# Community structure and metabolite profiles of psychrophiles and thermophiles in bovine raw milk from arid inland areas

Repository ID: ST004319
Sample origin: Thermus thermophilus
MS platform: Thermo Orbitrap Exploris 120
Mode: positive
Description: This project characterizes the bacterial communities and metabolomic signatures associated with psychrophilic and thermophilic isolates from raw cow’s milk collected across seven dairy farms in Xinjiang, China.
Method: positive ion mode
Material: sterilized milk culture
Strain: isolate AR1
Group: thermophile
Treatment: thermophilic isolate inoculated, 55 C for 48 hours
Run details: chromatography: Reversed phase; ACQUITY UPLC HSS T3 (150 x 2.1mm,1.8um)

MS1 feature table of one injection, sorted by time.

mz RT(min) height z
113.0347 0.87 1.5e5 -
199.1570 0.87 1.2e5 -
294.8630 0.87 1.2e5 -
352.1243 0.87 1.0e5 -
130.0863 0.87 9.8e4 -
152.0569 0.87 8.8e4 -
218.1753 0.87 8.0e4 -
256.9985 0.87 7.6e4 -
144.9977 0.87 6.4e4 -
252.1095 0.87 5.8e4 -
244.1920 0.87 5.4e4 -
238.1441 0.87 5.2e4 -
108.0809 0.87 5.0e4 -
172.1335 0.87 4.6e4 -
286.8320 0.87 4.4e4 -
102.0913 0.87 2.8e5 -
247.1669 0.87 2.4e5 -
242.1753 0.87 2.3e5 3
208.1335 0.87 2.2e5 1
394.1350 0.87 2.1e5 1
122.0966 0.87 1.4e5 -
334.1138 0.87 1.2e5 -
137.0460 0.87 1.2e5 -
264.1885 0.87 1.1e5 -
362.7594 0.87 1.0e5 2
164.9722 0.87 8.6e4 -
210.1129 0.87 5.9e4 -
358.1138 0.87 5.4e4 -
273.2177 0.87 5.3e4 -
316.1029 0.87 5.2e4 -
182.0814 0.87 4.8e4 -
203.9980 0.87 4.6e4 -
121.0397 0.87 4.4e4 -
250.1910 0.87 3.8e4 -
130.0500 0.87 3.3e5 -
265.1964 0.87 2.4e5 2
156.1385 0.87 2.2e5 -
165.1137 0.87 1.1e5 -
134.0813 0.87 1.0e5 -
145.0974 0.87 9.8e4 -
162.9718 0.87 9.7e4 -
180.9591 0.87 9.1e4 -
271.1782 0.87 8.6e4 2
172.1698 0.87 7.5e4 -
206.1753 0.87 6.6e4 -
441.3323 0.87 6.4e4 -
284.0993 0.87 5.5e4 -
258.1702 0.87 5.4e4 -
125.0711 0.87 5.3e4 -
668.1778 0.87 5.1e4 -
324.8533 0.87 4.9e4 -
160.9722 0.87 4.3e4 -
182.9567 0.87 4.3e4 -
191.9833 0.87 4.0e4 -
255.2322 0.87 3.9e4 -
477.3096 0.87 3.7e4 -
124.0870 0.88 1.7e5 -
252.1597 0.88 1.3e5 -
244.1857 0.88 1.1e5 -
384.7727 0.88 8.9e4 2
236.1283 0.88 8.9e4 -
124.9560 0.88 7.7e4 -
205.9989 0.88 7.0e4 -
114.0550 0.88 6.7e4 -
376.1243 0.88 6.4e4 -
167.0794 0.88 6.2e4 -
231.0841 0.88 4.9e4 -
315.7062 0.88 4.8e4 -
595.1501 0.88 4.2e4 -
100.0758 0.88 4.1e4 -
166.0864 0.88 3.9e4 -
168.9827 0.88 1.9e5 -
293.8554 0.88 1.5e5 -
149.9562 0.88 1.2e5 -
217.1049 0.88 1.1e5 -
308.8789 0.88 7.2e4 -
523.3331 0.88 6.5e4 -
124.9763 0.88 6.2e4 -
289.9050 0.88 6.0e4 -
101.0113 0.88 5.5e4 -
264.6902 0.88 4.4e4 -
162.9484 0.88 4.4e4 -
296.8617 0.88 4.2e4 -
213.1137 0.88 4.2e4 -
295.8525 0.88 4.0e4 -
346.2228 0.89 3.1e5 1
303.8841 0.89 2.6e5 -
192.1385 0.89 2.5e5 -
178.9909 0.89 1.0e5 -
176.0136 0.89 9.4e4 -
111.9845 0.89 7.4e4 -
290.9128 0.89 5.9e4 -
185.1149 0.89 5.5e4 -
188.9924 0.89 4.7e4 -
112.5196 0.89 3.9e4 -
214.0038 0.89 2.7e5 1
140.9959 0.89 2.2e5 -
146.9615 0.89 1.0e5 -
151.0966 0.89 9.6e4 -
203.9753 0.89 9.1e4 -
128.9873 0.89 7.2e4 -
304.8922 0.89 6.7e4 -
101.0115 0.89 5.1e4 -
180.0658 0.89 4.0e4 -
318.9076 0.89 3.8e4 -
145.9900 0.90 1.6e5 -
111.5220 0.90 9.6e4 -
275.8892 0.90 8.9e4 -
169.0061 0.90 8.4e4 -
140.9712 0.90 4.2e4 -
300.1991 0.90 1.8e5 2
125.9864 0.90 1.7e5 -
149.9610 0.90 6.4e4 -
135.9923 0.90 6.2e4 -
301.1413 0.91 1.9e5 1
131.9504 0.91 1.0e5 -
115.9641 0.91 1.4e5 -
155.0032 0.91 4.8e4 -
186.9930 0.92 1.1e5 -
142.9913 0.92 9.0e4 -
109.0224 0.92 5.7e4 -
102.0130 0.92 4.1e4 -
214.9880 0.92 4.1e4 -
112.0180 0.92 3.8e5 -
124.0394 0.92 1.0e5 -
127.9794 0.93 4.0e5 1
140.9877 0.93 9.2e4 -
177.0085 0.93 6.7e4 -
113.0168 0.93 6.6e4 -
101.0118 0.93 5.0e4 -
139.9880 0.94 2.2e5 -
158.9978 0.94 9.2e4 -
106.5201 0.94 5.5e4 -
210.0093 0.94 4.0e4 -
199.9756 0.94 5.3e4 -
201.9765 0.94 4.6e4 -
119.5279 0.95 4.3e4 -
134.0393 0.95 7.2e4 -
102.0130 0.96 6.2e4 -
144.9823 0.97 2.7e5 -
186.0088 0.97 1.1e5 -
102.0339 0.97 8.9e4 -
111.5192 0.97 6.3e4 -
120.0236 0.98 1.6e5 -
115.9642 0.98 1.9e5 -
143.0397 0.98 1.8e5 -
101.0118 0.98 4.8e4 -
112.0181 0.99 3.3e5 -
120.0237 1.00 1.6e5 -
101.0117 1.00 4.0e4 -
180.0340 1.00 8.3e4 -
122.9642 1.02 5.1e4 -
162.9928 1.02 1.1e5 -
184.0260 1.02 6.0e4 -
183.0285 1.03 5.5e4 -
159.0133 1.03 1.9e5 -
181.0331 1.03 7.9e4 -
112.0180 1.04 2.7e5 -
166.0184 1.04 5.8e4 -
101.0118 1.04 4.4e4 -
102.0131 1.05 6.2e4 -
115.9642 1.05 2.3e5 -
144.9976 1.05 1.6e5 -
158.9862 1.05 4.1e4 -
167.0175 1.06 6.1e4 1
154.9822 1.06 4.8e4 -
172.9924 1.07 1.2e5 -
196.0087 1.07 1.4e5 -
178.1229 1.08 9.5e4 -
193.9302 1.10 4.2e4 -
115.9642 1.10 2.4e5 -
276.8970 1.10 1.7e5 -
241.8841 1.10 1.4e5 -
149.9563 1.10 6.9e4 -
201.9723 1.10 5.0e4 -
306.8925 1.11 4.3e4 -
124.0869 1.11 1.8e5 -
303.8842 1.11 1.7e5 -
304.8923 1.11 1.3e5 -
259.8947 1.11 1.0e5 -
275.8892 1.11 7.3e4 -
142.9623 1.11 5.2e4 -
180.9900 1.12 5.8e4 -
123.0554 1.12 4.3e4 -
163.1232 1.13 1.5e5 -
182.9620 1.13 1.0e5 -
150.9566 1.13 8.7e4 -
185.9837 1.13 4.6e4 -
128.9509 1.13 3.5e5 -
222.1128 1.13 2.8e5 1
247.1668 1.13 2.5e5 1
124.0394 1.13 2.0e5 -
230.9828 1.13 1.7e5 -
160.9720 1.13 1.7e5 -
334.1137 1.13 1.6e5 -
163.9733 1.13 1.3e5 -
139.9634 1.13 1.2e5 -
139.0504 1.13 1.0e5 -
266.1250 1.13 7.7e4 -
166.9735 1.13 7.6e4 -
